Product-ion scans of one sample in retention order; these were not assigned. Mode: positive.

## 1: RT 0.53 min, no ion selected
strong [>30%] | 580.90, 651.50, 652.70

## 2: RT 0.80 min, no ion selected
strong [>30%] | 569.70, 625.90, 681.10

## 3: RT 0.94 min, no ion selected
strong [>30%] | 1076.40

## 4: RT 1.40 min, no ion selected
strong [>30%] | 807.30

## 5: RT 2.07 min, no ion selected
strong [>30%] | 683.90

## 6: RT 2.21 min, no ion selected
strong [>30%] | 643.60

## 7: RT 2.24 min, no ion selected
strong [>30%] | 594.70

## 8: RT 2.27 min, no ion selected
strong [>30%] | 538.70

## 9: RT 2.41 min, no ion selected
strong [>30%] | 678.50

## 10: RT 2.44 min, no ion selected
strong [>30%] | 575.50

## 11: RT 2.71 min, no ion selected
strong [>30%] | 596.80

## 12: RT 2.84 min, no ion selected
strong [>30%] | 483.00

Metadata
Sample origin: Homo sapiens
MS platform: ABI Sciex 4000 QTrap
Method: reversed phase, PC detection
Material: cultured human fibroblasts
Sample: chromatography: Reversed phase; Aquity BEH C18 (150 × 1.0 mm, 1.7 μm)
Data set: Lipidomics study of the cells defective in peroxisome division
